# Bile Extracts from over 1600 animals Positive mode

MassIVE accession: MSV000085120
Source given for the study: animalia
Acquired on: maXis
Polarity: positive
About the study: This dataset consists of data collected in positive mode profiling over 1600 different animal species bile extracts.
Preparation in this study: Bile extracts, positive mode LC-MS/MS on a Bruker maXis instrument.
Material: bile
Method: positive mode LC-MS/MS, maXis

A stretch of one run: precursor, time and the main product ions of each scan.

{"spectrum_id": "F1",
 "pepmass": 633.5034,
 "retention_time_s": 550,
 "mass": [158.9682, 181.0830, 226.9109, 226.9550, 267.0881, 293.2133, 313.2827, 314.2668, 320.2343, 321.2412, 323.2273, 377.2617, 378.2700, 573.4563, 630.4838, 631.4907, 631.5891, 633.5035],
 "height": [4, 2, 2, 10, 2, 2, 3, 2, 2, 7, 2, 2, 2, 2, 5, 21, 2, 100]}

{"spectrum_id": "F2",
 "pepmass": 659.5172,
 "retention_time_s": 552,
 "mass": [184.8884, 216.8994, 222.8770, 263.2374, 321.2004, 322.2387, 323.1970, 339.2867, 356.2510, 375.2544, 377.2586, 378.2165, 656.4432, 656.4971, 656.5637, 657.4080, 657.4865, 659.5146],
 "height": [4, 3, 3, 4, 3, 4, 3, 7, 3, 4, 5, 3, 4, 8, 3, 5, 15, 100]}

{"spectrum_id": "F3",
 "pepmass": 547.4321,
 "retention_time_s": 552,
 "mass": [196.2338, 293.2234, 298.3510, 316.2701, 318.2106, 505.3727, 544.4812, 545.3770, 545.4625],
 "height": [29, 28, 69, 36, 29, 27, 49, 35, 100]}

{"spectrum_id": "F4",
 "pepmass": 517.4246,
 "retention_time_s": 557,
 "mass": [158.9694, 190.0432, 212.1494, 242.1297, 292.1772, 476.3610, 488.4572, 515.3442, 515.4250, 517.4174],
 "height": [14, 6, 5, 6, 5, 5, 5, 8, 42, 100]}

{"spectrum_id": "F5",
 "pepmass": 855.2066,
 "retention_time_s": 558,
 "mass": [184.0765, 226.9496, 299.0706, 355.0612, 356.0622, 357.0602, 359.0211, 431.0852, 473.4011, 853.6191, 855.2065],
 "height": [1, 1, 1, 1, 1, 1, 1, 1, 1, 1, 100]}

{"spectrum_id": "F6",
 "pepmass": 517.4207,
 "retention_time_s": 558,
 "mass": [158.9534, 189.0179, 190.1235, 239.0577, 243.9443, 299.0642, 447.3860, 451.2571, 456.3779, 486.3995, 514.4158, 515.2621, 515.3429, 515.4467, 515.5298, 517.4206],
 "height": [5, 7, 5, 5, 6, 5, 5, 5, 8, 5, 7, 5, 10, 40, 6, 100]}

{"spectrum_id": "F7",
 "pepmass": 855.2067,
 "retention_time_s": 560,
 "mass": [158.9672, 167.0589, 184.0756, 226.9512, 299.0572, 356.0735, 374.0965, 459.4011, 471.3989, 473.4389, 475.3792, 475.4149, 477.3762, 851.5510, 851.6363, 852.5840, 853.5926, 855.2061],
 "height": [1, 1, 3, 2, 1, 1, 1, 1, 1, 2, 1, 1, 2, 1, 1, 1, 1, 100]}

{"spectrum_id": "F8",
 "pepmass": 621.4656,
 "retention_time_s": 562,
 "mass": [195.1011, 216.9223, 225.1136, 226.9507, 237.1452, 311.2907, 337.1965, 340.3694, 393.9635, 413.9456, 413.9881, 415.9820, 477.9792, 540.0023, 558.0123, 618.4661, 618.5032, 619.4800],
 "height": [16, 21, 15, 20, 15, 20, 18, 22, 18, 22, 19, 21, 33, 73, 21, 20, 23, 100]}

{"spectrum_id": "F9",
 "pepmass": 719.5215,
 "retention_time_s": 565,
 "mass": [200.9567, 226.9528, 242.9484, 310.9172, 335.1813, 336.1884, 337.1805, 367.3271, 378.9224, 463.1942, 585.4407, 587.4556, 716.5014, 716.5891, 716.6533, 717.5284, 717.6035, 719.5120],
 "height": [8, 6, 5, 6, 100, 20, 8, 4, 5, 4, 5, 5, 7, 6, 7, 23, 12, 57]}

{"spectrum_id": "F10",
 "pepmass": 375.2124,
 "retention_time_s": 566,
 "mass": [275.1099, 277.0837, 277.1113, 319.1482, 320.1560, 331.1526, 332.1618, 333.1584, 334.1698, 334.9772, 373.1951, 375.2133],
 "height": [5, 8, 10, 21, 7, 8, 8, 32, 14, 4, 26, 100]}

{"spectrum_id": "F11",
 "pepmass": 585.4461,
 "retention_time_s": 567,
 "mass": [107.9663, 151.0542, 226.9567, 331.2195, 333.1613, 527.4578, 542.4732, 545.3918, 583.4576, 583.5116, 585.4462],
 "height": [2, 1, 2, 2, 2, 1, 1, 1, 3, 2, 100]}

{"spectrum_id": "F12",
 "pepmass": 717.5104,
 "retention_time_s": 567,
 "mass": [184.0683, 200.9459, 226.9511, 265.2684, 335.0820, 335.1252, 335.1823, 336.1839, 337.1753, 383.3260, 476.2452, 531.4877, 683.5311, 714.4748, 714.5925, 715.5141, 715.5767, 717.5038],
 "height": [1, 1, 2, 1, 1, 4, 50, 9, 3, 2, 1, 1, 1, 1, 1, 4, 2, 100]}

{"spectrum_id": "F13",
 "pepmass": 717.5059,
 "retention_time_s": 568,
 "mass": [226.9502, 335.1817, 336.1874, 337.1714, 579.3129, 714.6003, 715.4869, 715.5341, 717.5070],
 "height": [2, 44, 12, 1, 1, 1, 1, 3, 100]}

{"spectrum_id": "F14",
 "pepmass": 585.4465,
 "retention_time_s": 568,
 "mass": [176.0669, 193.0159, 214.1145, 293.2148, 333.1651, 340.0724, 513.4068, 550.5145, 583.3932, 583.4324, 583.4962, 585.4465],
 "height": [3, 2, 2, 2, 6, 2, 2, 2, 2, 3, 8, 100]}

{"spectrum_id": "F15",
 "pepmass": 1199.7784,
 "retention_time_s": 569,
 "mass": [226.9277, 226.9569, 362.9305, 430.9084, 498.8961, 525.3902, 717.4953, 729.2047, 839.3610, 921.6016, 1197.7473, 1197.8074, 1199.7738],
 "height": [3, 8, 4, 5, 4, 3, 3, 3, 3, 3, 6, 3, 100]}

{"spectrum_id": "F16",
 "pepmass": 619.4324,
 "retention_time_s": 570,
 "mass": [139.0379, 239.0936, 251.0865, 252.0637, 252.0931, 289.9488, 291.9268, 393.9627, 415.9636, 456.0037, 476.0049, 477.9920, 540.0057, 558.0210, 560.2645, 616.5286, 617.4990, 619.4349],
 "height": [9, 16, 100, 10, 11, 9, 8, 13, 8, 8, 14, 17, 33, 15, 9, 16, 39, 33]}

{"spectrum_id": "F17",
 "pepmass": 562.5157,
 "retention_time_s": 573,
 "mass": [158.9580, 195.0622, 197.0813, 226.9216, 226.9474, 240.2334, 267.1380, 281.2097, 405.2644, 421.3562, 487.4341, 519.3984, 559.4390, 559.4778, 560.2148, 560.2628, 560.5213, 562.5117],
 "height": [10, 5, 6, 5, 5, 5, 4, 6, 4, 4, 4, 6, 10, 20, 7, 16, 16, 100]}

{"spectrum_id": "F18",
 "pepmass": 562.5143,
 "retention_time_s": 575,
 "mass": [158.9678, 195.0570, 207.1309, 226.9509, 250.1226, 281.2141, 289.9118, 349.2661, 503.3251, 519.3647, 559.4135, 559.4595, 559.5092, 560.1451, 560.2638, 560.4686, 560.5090, 562.5143],
 "height": [5, 5, 2, 4, 3, 5, 3, 3, 2, 3, 4, 8, 7, 3, 10, 6, 5, 100]}

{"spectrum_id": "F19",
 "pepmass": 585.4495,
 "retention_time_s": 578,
 "mass": [105.0024, 135.0033, 165.0900, 176.0693, 200.9590, 226.9464, 250.1157, 331.2169, 333.1806, 485.3539, 486.3697, 528.3929, 529.3251, 529.3751, 530.3984, 582.5225, 583.4597, 585.4485],
 "height": [2, 2, 3, 2, 3, 2, 2, 3, 2, 8, 3, 2, 3, 6, 4, 2, 7, 100]}

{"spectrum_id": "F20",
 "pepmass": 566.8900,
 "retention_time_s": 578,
 "mass": [158.9657, 197.0646, 199.0517, 214.9880, 226.9525, 227.9605, 281.2048, 282.2917, 283.2025, 284.2639, 284.2949, 309.2283, 322.3182, 499.4169, 500.3765, 564.4597, 564.5711, 564.6100],
 "height": [100, 6, 6, 6, 94, 10, 12, 6, 7, 5, 10, 6, 7, 6, 6, 11, 8, 9]}

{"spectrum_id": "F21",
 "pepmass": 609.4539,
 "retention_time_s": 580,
 "mass": [135.0067, 200.9523, 201.9528, 226.9505, 237.1198, 239.0976, 270.9974, 291.2278, 336.9277, 340.1903, 341.2110, 342.2173, 343.2083, 539.4034, 543.4821, 607.4311, 607.4747, 609.4493],
 "height": [6, 69, 3, 6, 4, 4, 3, 4, 7, 3, 100, 20, 8, 3, 3, 6, 4, 29]}

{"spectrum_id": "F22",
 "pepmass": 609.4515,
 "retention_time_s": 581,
 "mass": [132.9918, 135.0037, 158.9573, 200.9511, 226.9556, 239.1282, 241.0854, 291.2274, 336.9237, 341.1604, 341.2076, 342.1816, 342.2164, 343.2060, 606.4518, 606.4916, 607.4474, 609.4571],
 "height": [6, 9, 6, 99, 9, 6, 7, 19, 7, 7, 100, 9, 16, 9, 5, 7, 10, 39]}

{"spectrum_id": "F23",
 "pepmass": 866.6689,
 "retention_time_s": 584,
 "mass": [135.0039, 158.9647, 216.9168, 226.8872, 226.9556, 267.1392, 336.9302, 362.9285, 542.2634, 543.2627, 624.8681, 664.5060, 798.4286, 798.5022, 799.4898, 799.5310, 863.5886, 866.6754],
 "height": [4, 5, 7, 5, 18, 4, 5, 6, 8, 5, 4, 4, 7, 11, 4, 5, 4, 100]}

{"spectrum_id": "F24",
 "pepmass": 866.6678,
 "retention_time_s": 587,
 "mass": [158.9647, 226.9521, 228.9547, 256.9410, 271.2449, 326.9593, 352.8808, 362.9197, 501.4456, 542.2242, 543.2644, 798.4146, 798.5076, 799.4832, 863.7044, 864.6336, 864.6879, 866.6750],
 "height": [9, 17, 4, 3, 4, 3, 3, 4, 4, 5, 4, 3, 9, 5, 3, 4, 4, 100]}

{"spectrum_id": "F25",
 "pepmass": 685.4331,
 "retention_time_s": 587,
 "mass": [685.4322],
 "height": [100]}

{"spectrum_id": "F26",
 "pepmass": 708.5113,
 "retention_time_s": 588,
 "mass": [158.9680, 200.9527, 226.9449, 439.1931, 495.2591, 496.2698, 497.2537, 551.3284, 552.3258, 576.5137, 607.3830, 608.3876, 609.3837, 663.4321, 663.4662, 664.4440, 665.4937, 705.5458],
 "height": [7, 18, 12, 16, 100, 19, 8, 77, 31, 8, 75, 31, 10, 24, 25, 16, 6, 10]}

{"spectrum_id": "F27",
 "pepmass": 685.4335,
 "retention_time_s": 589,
 "mass": [615.4899, 685.4338],
 "height": [1, 100]}

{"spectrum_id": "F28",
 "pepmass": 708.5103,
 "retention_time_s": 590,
 "mass": [200.9588, 439.1499, 439.2040, 440.2031, 495.2606, 496.2715, 551.2339, 551.3276, 552.2844, 552.3375, 553.3323, 576.5370, 607.3830, 608.3934, 609.3920, 663.3812, 663.4576, 664.4635],
 "height": [8, 8, 18, 9, 58, 24, 8, 100, 7, 27, 7, 10, 51, 37, 8, 9, 31, 21]}

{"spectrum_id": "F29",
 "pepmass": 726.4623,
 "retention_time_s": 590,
 "mass": [685.4333, 686.4367, 687.4421],
 "height": [100, 46, 11]}

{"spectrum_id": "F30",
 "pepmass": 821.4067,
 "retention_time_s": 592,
 "mass": [155.1208, 156.1378, 158.9663, 216.9239, 226.9519, 282.2784, 615.4793, 638.6022, 685.2966, 685.4368, 686.4319, 687.4495, 688.4048, 689.5832, 703.4778, 749.4533, 819.5858, 819.6652],
 "height": [5, 5, 20, 6, 20, 7, 8, 7, 7, 100, 37, 12, 5, 4, 4, 4, 8, 6]}

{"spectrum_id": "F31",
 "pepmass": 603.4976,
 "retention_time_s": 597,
 "mass": [123.1000, 192.9216, 216.9080, 223.1254, 233.0824, 235.0975, 236.0973, 239.1247, 278.1382, 364.3634, 369.3521, 448.3781, 570.5332, 600.5237, 600.6203, 601.4482, 601.5107, 603.4960],
 "height": [6, 6, 6, 7, 9, 31, 10, 100, 6, 6, 9, 6, 7, 7, 6, 17, 31, 41]}

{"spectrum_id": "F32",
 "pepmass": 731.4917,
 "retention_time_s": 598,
 "mass": [183.0407, 183.0641, 200.9597, 216.0277, 226.9489, 349.2422, 421.2569, 673.5636, 685.4444, 686.3180, 686.4380, 687.4354, 687.6835, 688.4440, 689.4544, 728.4273, 729.5645, 729.6143],
 "height": [14, 30, 6, 6, 44, 6, 6, 6, 10, 8, 86, 100, 7, 22, 9, 6, 13, 7]}

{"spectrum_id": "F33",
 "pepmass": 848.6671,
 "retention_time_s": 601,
 "mass": [158.9690, 193.0159, 200.9545, 216.9235, 218.9174, 226.9549, 244.9761, 297.0680, 345.1754, 356.1965, 430.9326, 519.4673, 610.4902, 711.5115, 715.5710, 845.5869, 845.6976, 848.6579],
 "height": [16, 5, 9, 12, 6, 39, 6, 5, 5, 6, 6, 6, 6, 7, 7, 5, 6, 100]}

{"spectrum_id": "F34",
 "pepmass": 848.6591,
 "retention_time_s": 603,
 "mass": [107.9682, 158.9619, 200.9626, 226.9492, 233.0648, 250.9551, 276.1299, 315.1864, 336.9116, 357.1765, 362.9332, 370.2027, 384.3889, 484.3095, 529.4069, 845.6337, 846.5721, 848.6536],
 "height": [4, 17, 4, 33, 4, 4, 4, 4, 4, 4, 8, 4, 4, 9, 4, 5, 4, 100]}

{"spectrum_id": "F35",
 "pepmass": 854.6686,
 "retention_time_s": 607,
 "mass": [158.9589, 226.9515, 270.9673, 282.2818, 294.9386, 310.9231, 336.9037, 380.9370, 446.9026, 453.2935, 585.4477, 657.5493, 785.6183, 850.6295, 850.6826, 851.6880, 852.7004, 854.6736],
 "height": [14, 26, 6, 8, 7, 9, 7, 6, 11, 6, 8, 7, 6, 7, 9, 6, 6, 100]}

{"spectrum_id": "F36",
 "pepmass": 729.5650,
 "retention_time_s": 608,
 "mass": [135.0052, 158.9724, 183.0608, 226.9528, 590.5528, 591.4945, 591.5692, 603.4919, 660.5810, 661.5913, 685.4330, 686.3167, 686.4399, 687.4391, 727.4360, 727.5240, 727.5817, 729.5708],
 "height": [6, 7, 5, 13, 9, 7, 5, 10, 11, 6, 100, 10, 73, 21, 6, 6, 7, 72]}

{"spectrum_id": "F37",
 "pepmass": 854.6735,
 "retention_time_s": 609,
 "mass": [135.0007, 154.0548, 158.9648, 226.9520, 239.0183, 244.9725, 311.9318, 312.9714, 336.9138, 362.9381, 378.9034, 380.9467, 583.4664, 850.6759, 851.6364, 851.6772, 852.6782, 854.6725],
 "height": [6, 4, 5, 29, 4, 5, 8, 4, 5, 6, 5, 5, 4, 6, 6, 6, 5, 100]}

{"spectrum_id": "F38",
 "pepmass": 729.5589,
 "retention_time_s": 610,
 "mass": [158.9580, 200.9539, 226.9452, 322.9079, 590.5572, 591.5358, 660.6111, 663.5085, 664.5046, 685.2750, 685.3320, 685.4336, 686.4389, 687.4481, 688.4400, 726.6115, 727.5609, 729.5635],
 "height": [7, 5, 12, 4, 6, 10, 5, 14, 6, 4, 12, 100, 49, 17, 5, 9, 9, 55]}

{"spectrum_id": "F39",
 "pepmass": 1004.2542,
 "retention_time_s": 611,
 "mass": [158.9695, 216.9190, 216.9373, 226.9501, 294.9393, 299.0446, 337.0909, 356.0572, 360.0274, 362.9285, 373.0983, 430.9120, 472.9096, 498.8824, 634.8677, 866.6209, 1001.7715, 1004.2579],
 "height": [5, 3, 3, 19, 4, 2, 3, 4, 3, 4, 2, 3, 2, 2, 2, 2, 3, 100]}

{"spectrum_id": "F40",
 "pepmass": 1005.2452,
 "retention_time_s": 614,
 "mass": [145.1234, 158.9605, 216.9222, 226.9484, 227.9666, 243.9484, 262.9389, 270.9595, 294.9393, 336.9436, 362.9046, 430.8833, 866.6614, 868.7024, 1002.6542, 1003.1068, 1003.2400, 1005.2442],
 "height": [7, 14, 9, 61, 9, 9, 7, 10, 9, 6, 10, 8, 12, 8, 7, 7, 100, 79]}

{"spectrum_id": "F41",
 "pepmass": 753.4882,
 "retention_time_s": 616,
 "mass": [158.9703, 211.0949, 218.9220, 226.9536, 247.0896, 263.1401, 381.2910, 615.4417, 616.4453, 617.3522, 617.5112, 618.5187, 618.7266, 619.5176, 687.5875, 751.4633, 751.5242, 751.6068],
 "height": [11, 4, 6, 8, 15, 4, 4, 11, 8, 8, 100, 49, 4, 14, 4, 4, 6, 8]}

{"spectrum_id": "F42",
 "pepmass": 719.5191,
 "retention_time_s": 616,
 "mass": [158.1522, 200.9379, 215.1754, 226.9662, 243.9243, 244.9721, 333.1681, 351.1065, 351.1774, 352.1243, 352.1808, 353.1812, 585.4940, 649.4929, 716.5451, 717.4926, 717.5460, 719.5227],
 "height": [3, 3, 3, 5, 3, 4, 3, 6, 100, 3, 21, 6, 3, 3, 5, 4, 13, 46]}

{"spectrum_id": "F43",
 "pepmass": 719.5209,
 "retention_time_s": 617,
 "mass": [158.9608, 211.0971, 226.9487, 243.9391, 303.2235, 307.1924, 335.1780, 351.0704, 351.1783, 352.1797, 353.1909, 551.4412, 591.4789, 716.5819, 717.5124, 717.5888, 717.6167, 719.5225],
 "height": [4, 3, 10, 8, 4, 4, 6, 3, 100, 12, 3, 3, 4, 5, 11, 5, 7, 50]}

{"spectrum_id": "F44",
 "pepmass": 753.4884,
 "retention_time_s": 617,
 "mass": [158.9594, 183.0660, 216.9243, 226.9487, 247.0914, 307.2565, 317.1351, 449.2771, 615.4413, 615.5355, 617.3873, 617.5153, 618.5225, 619.4185, 619.5162, 709.3739, 711.3357, 751.4911],
 "height": [6, 8, 4, 10, 16, 5, 4, 5, 11, 4, 6, 100, 44, 4, 11, 5, 4, 4]}

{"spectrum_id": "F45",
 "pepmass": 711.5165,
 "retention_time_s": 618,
 "mass": [99.1181, 200.9476, 216.9136, 226.9187, 339.1523, 357.1648, 358.1645, 362.1703, 492.4497, 577.2894, 607.3793, 643.3832, 643.5246, 644.5261, 645.5300, 646.5347, 709.4912, 709.6217],
 "height": [4, 11, 10, 5, 15, 23, 7, 4, 4, 6, 5, 6, 100, 52, 27, 6, 6, 5]}

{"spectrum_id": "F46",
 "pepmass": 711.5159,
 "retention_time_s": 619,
 "mass": [146.9821, 200.9420, 226.9538, 270.9802, 335.2479, 339.1324, 353.3222, 357.1615, 358.1508, 358.1755, 643.5236, 644.4286, 644.5277, 645.4844, 645.5341, 646.5561, 708.5281, 709.4464],
 "height": [5, 4, 8, 6, 4, 12, 5, 22, 7, 5, 100, 7, 48, 5, 25, 5, 5, 6]}

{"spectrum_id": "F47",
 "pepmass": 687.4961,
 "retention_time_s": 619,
 "mass": [183.0602, 239.0941, 247.0927, 335.1820, 336.1297, 336.1833, 355.0698, 359.0300, 361.0421, 617.3572, 617.4587, 617.5130, 618.5137, 619.5282, 685.3416, 685.4346, 685.5333, 687.4972],
 "height": [9, 6, 5, 100, 5, 19, 4, 7, 6, 6, 16, 53, 24, 7, 12, 65, 12, 50]}

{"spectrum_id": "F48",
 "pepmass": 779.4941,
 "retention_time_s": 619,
 "mass": [112.0941, 146.9875, 158.9619, 200.9517, 226.9482, 232.9168, 312.0415, 350.2746, 357.1609, 358.1629, 577.2659, 643.3586, 643.4316, 643.5277, 644.5256, 645.5251, 709.4862, 711.4916],
 "height": [5, 6, 13, 4, 15, 8, 4, 5, 18, 7, 10, 5, 8, 100, 32, 10, 12, 6]}

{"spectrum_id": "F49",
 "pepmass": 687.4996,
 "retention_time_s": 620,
 "mass": [183.0594, 184.0727, 225.0420, 239.1001, 299.0653, 313.2811, 335.0817, 335.1815, 336.1828, 337.1847, 360.0264, 617.5062, 618.5165, 619.5211, 685.3251, 685.4331, 685.5278, 687.4973],
 "height": [5, 4, 4, 4, 4, 4, 4, 100, 22, 4, 6, 40, 20, 8, 8, 67, 15, 39]}

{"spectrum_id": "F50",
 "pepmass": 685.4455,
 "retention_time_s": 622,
 "mass": [158.9610, 183.0657, 225.0443, 226.9522, 239.0978, 299.0591, 335.1834, 336.1941, 359.0271, 615.4320, 617.5124, 618.4219, 618.5109, 619.5142, 620.5287, 682.5161, 683.5372, 685.4392],
 "height": [5, 6, 5, 7, 7, 5, 50, 8, 5, 5, 56, 5, 32, 12, 5, 5, 5, 100]}

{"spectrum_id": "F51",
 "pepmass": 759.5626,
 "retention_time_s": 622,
 "mass": [135.0033, 158.9616, 183.0630, 200.9483, 210.0973, 216.9248, 219.0207, 226.9450, 294.9139, 335.1722, 362.8839, 377.2267, 378.2369, 420.8583, 693.5461, 756.5729, 757.5587, 759.5566],
 "height": [9, 7, 19, 16, 7, 12, 7, 46, 7, 6, 6, 61, 9, 8, 6, 7, 17, 100]}

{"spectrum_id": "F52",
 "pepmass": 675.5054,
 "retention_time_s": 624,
 "mass": [135.0048, 158.9695, 200.9543, 226.9512, 268.9539, 269.9861, 270.9812, 305.1657, 307.1033, 307.1505, 308.1091, 308.1543, 336.9233, 406.9325, 673.5087, 673.5503, 673.6390, 675.4998],
 "height": [15, 9, 62, 7, 6, 6, 7, 7, 10, 100, 7, 16, 12, 6, 10, 13, 7, 41]}

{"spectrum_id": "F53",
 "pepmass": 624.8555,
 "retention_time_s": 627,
 "mass": [158.9655, 200.9569, 216.9217, 226.9511, 311.2791, 340.3480, 393.9326, 393.9776, 455.9833, 475.9933, 477.8816, 477.9990, 540.0055, 540.9761, 558.0123, 621.8890, 622.0316, 623.0396],
 "height": [18, 9, 19, 15, 6, 7, 6, 10, 10, 5, 5, 7, 13, 7, 7, 6, 100, 21]}

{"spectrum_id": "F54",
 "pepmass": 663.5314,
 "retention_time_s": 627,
 "mass": [147.1204, 158.9708, 200.9582, 226.9337, 226.9516, 231.0943, 237.1163, 253.0809, 293.1313, 294.1394, 296.2043, 297.1524, 324.9151, 660.5742, 661.4053, 661.4637, 661.5644, 663.5373],
 "height": [8, 8, 10, 14, 16, 7, 6, 6, 100, 21, 6, 7, 6, 8, 7, 22, 10, 58]}

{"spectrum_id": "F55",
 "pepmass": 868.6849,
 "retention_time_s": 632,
 "mass": [158.9665, 181.0882, 200.9554, 226.9550, 227.9549, 270.9534, 292.9682, 294.9073, 324.8889, 362.9277, 420.8924, 430.9181, 549.8277, 733.5590, 798.4793, 866.6304, 866.7162, 868.6788],
 "height": [16, 5, 15, 50, 5, 5, 7, 5, 5, 13, 5, 7, 5, 6, 5, 6, 10, 100]}

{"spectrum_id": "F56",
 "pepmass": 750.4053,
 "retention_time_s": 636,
 "mass": [135.0018, 183.0526, 216.9229, 226.9543, 270.9680, 653.2947, 695.3705, 709.0854, 709.2563, 709.3796, 710.2385, 710.3791, 711.2354, 711.3788, 712.2688, 712.3787, 713.3816, 750.4100],
 "height": [5, 5, 3, 9, 7, 3, 3, 4, 9, 100, 4, 48, 4, 46, 4, 15, 6, 4]}

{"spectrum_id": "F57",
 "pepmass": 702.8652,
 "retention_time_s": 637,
 "mass": [158.9667, 200.9576, 226.8630, 226.9516, 227.9617, 249.1768, 294.9394, 333.1691, 335.1811, 336.1425, 336.1805, 337.1952, 362.9247, 430.9036, 700.6320, 701.3564],
 "height": [25, 2, 2, 100, 3, 2, 5, 8, 69, 4, 10, 3, 7, 4, 2, 2]}

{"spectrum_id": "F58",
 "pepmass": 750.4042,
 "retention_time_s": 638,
 "mass": [135.0070, 183.0638, 184.0665, 216.9205, 226.9556, 270.9851, 421.2858, 693.3600, 694.3470, 709.2640, 709.3770, 710.3824, 711.2297, 711.3808, 712.3784, 713.3926, 747.5452, 750.4040],
 "height": [5, 9, 4, 4, 7, 6, 5, 5, 3, 6, 100, 45, 5, 43, 17, 5, 4, 4]}

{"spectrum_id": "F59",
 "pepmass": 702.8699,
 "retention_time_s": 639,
 "mass": [158.9338, 158.9646, 200.9498, 226.9057, 226.9513, 227.9564, 233.0815, 294.9134, 294.9413, 333.1658, 334.1718, 335.1290, 335.1809, 336.1832, 337.1863, 362.9266, 430.8892, 430.9205],
 "height": [3, 34, 2, 7, 100, 4, 2, 3, 5, 10, 3, 6, 69, 20, 3, 12, 3, 3]}

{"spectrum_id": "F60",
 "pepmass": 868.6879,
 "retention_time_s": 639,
 "mass": [158.9321, 158.9674, 184.0742, 200.9506, 216.9241, 226.8960, 226.9517, 273.0006, 294.9146, 294.9461, 326.8973, 362.9322, 392.8744, 430.9031, 603.5074, 732.5507, 866.5974, 868.6902],
 "height": [2, 11, 3, 4, 5, 3, 31, 2, 3, 6, 3, 7, 2, 3, 2, 2, 3, 100]}

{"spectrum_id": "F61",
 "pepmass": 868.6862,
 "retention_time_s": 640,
 "mass": [135.0006, 158.9679, 200.9587, 216.9254, 226.9076, 226.9512, 227.9554, 271.9695, 336.9324, 362.9161, 392.8743, 423.2242, 430.9132, 460.8658, 498.8915, 663.5369, 798.4605, 868.6865],
 "height": [2, 5, 2, 3, 2, 25, 3, 2, 3, 4, 4, 2, 7, 3, 2, 2, 3, 100]}

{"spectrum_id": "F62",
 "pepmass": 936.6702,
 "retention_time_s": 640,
 "mass": [134.9953, 158.9649, 200.9469, 226.9519, 270.9796, 271.9803, 294.9505, 362.9204, 430.9082, 460.8711, 639.4712, 664.7880, 868.4967, 868.5529, 868.6890, 869.5727, 869.6907, 870.7055],
 "height": [7, 9, 7, 74, 13, 5, 6, 7, 10, 5, 5, 5, 5, 15, 100, 6, 46, 13]}

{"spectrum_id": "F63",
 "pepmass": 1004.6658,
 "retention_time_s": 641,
 "mass": [216.9336, 226.9229, 226.9531, 268.9606, 270.9758, 311.0209, 362.9332, 406.9559, 430.8953, 430.9299, 462.8711, 868.4432, 868.5885, 868.6967, 869.5396, 869.6956, 870.6843, 870.7468],
 "height": [6, 15, 65, 6, 6, 7, 20, 7, 11, 11, 7, 6, 10, 100, 7, 37, 14, 6]}

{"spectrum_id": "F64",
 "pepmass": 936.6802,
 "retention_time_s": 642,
 "mass": [135.0036, 158.9690, 176.0646, 200.9457, 226.9490, 227.9548, 336.9262, 362.9070, 430.9154, 498.8782, 868.5438, 868.6873, 869.6187, 869.6794, 870.5610, 870.6189, 870.7007, 871.7132],
 "height": [5, 17, 7, 11, 51, 6, 7, 8, 11, 6, 7, 100, 12, 73, 6, 10, 26, 8]}

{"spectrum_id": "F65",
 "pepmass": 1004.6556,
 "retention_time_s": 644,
 "mass": [158.9640, 200.9548, 202.9892, 218.9129, 226.9508, 228.9682, 255.9862, 294.8995, 300.8831, 311.2440, 362.9221, 430.9046, 566.9046, 868.5389, 868.6202, 868.6818, 869.6841, 870.6819],
 "height": [9, 8, 6, 7, 53, 5, 5, 6, 5, 6, 13, 13, 7, 11, 23, 100, 45, 14]}

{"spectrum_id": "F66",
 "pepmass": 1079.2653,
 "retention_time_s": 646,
 "mass": [158.9678, 200.9552, 216.9221, 226.9528, 270.9628, 336.9186, 362.9238, 430.9120, 498.9008, 538.0582, 556.9510, 599.5192, 634.9124, 809.6084, 869.6986, 1077.1359, 1077.2570, 1079.2642],
 "height": [11, 12, 7, 55, 8, 13, 28, 18, 8, 7, 7, 7, 9, 9, 7, 21, 100, 86]}

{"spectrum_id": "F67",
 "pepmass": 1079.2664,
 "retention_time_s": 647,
 "mass": [200.9566, 226.9530, 270.9800, 336.9239, 362.9271, 404.9174, 430.9036, 465.2187, 472.8860, 498.8927, 692.8533, 705.4818, 810.5739, 812.8465, 869.6727, 1077.0245, 1077.2643, 1079.2609],
 "height": [9, 21, 6, 5, 12, 10, 10, 4, 9, 6, 4, 4, 4, 6, 4, 4, 100, 81]}

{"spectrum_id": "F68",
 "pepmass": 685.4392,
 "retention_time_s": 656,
 "mass": [150.0261, 158.9672, 226.9533, 277.0505, 304.2410, 321.1092, 321.1693, 359.1296, 368.9031, 404.2577, 617.5251, 619.5316, 620.5523, 683.4738, 683.5649, 685.4304],
 "height": [6, 5, 13, 5, 6, 5, 11, 6, 5, 5, 8, 6, 6, 5, 12, 100]}

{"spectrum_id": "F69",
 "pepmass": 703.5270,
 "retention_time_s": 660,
 "mass": [158.9646, 226.9501, 335.1824, 336.1837, 337.1888, 703.5266],
 "height": [4, 12, 100, 17, 2, 45]}

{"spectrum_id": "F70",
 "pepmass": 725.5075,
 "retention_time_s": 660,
 "mass": [147.1146, 149.1312, 215.1763, 247.2348, 339.1543, 340.1608, 357.1635, 358.1602, 359.1705, 369.3510, 370.3566, 685.4309, 686.4377, 725.5030],
 "height": [4, 3, 3, 2, 27, 4, 100, 14, 3, 7, 4, 9, 6, 24]}

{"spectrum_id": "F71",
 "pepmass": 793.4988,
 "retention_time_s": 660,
 "mass": [109.1023, 147.1175, 161.1201, 161.1357, 201.1608, 226.9561, 339.1542, 340.1261, 340.1622, 357.0349, 357.1642, 358.1650, 359.1644, 369.3029, 369.3534, 725.5069, 726.5153, 727.5126],
 "height": [3, 3, 3, 3, 3, 6, 15, 3, 3, 2, 100, 17, 3, 3, 7, 54, 27, 6]}

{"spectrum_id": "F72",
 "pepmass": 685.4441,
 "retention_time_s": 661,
 "mass": [157.0517, 161.0985, 226.9220, 277.1389, 295.1866, 528.3130, 528.4148, 618.5671, 619.5114, 620.5147, 621.4220, 683.5821, 685.4381],
 "height": [4, 6, 7, 5, 6, 4, 5, 6, 7, 5, 5, 6, 100]}

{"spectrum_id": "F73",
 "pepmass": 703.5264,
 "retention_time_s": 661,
 "mass": [226.9518, 335.1817, 336.1849, 337.1882, 703.5264],
 "height": [2, 100, 18, 2, 61]}

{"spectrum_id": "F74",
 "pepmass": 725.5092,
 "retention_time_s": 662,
 "mass": [121.1025, 135.1181, 147.1180, 149.1346, 161.1352, 175.1460, 339.1524, 340.1525, 357.1637, 358.1647, 359.1693, 369.3522, 685.4355, 686.4391, 725.5087],
 "height": [2, 3, 3, 4, 4, 3, 31, 4, 100, 18, 3, 6, 5, 2, 23]}
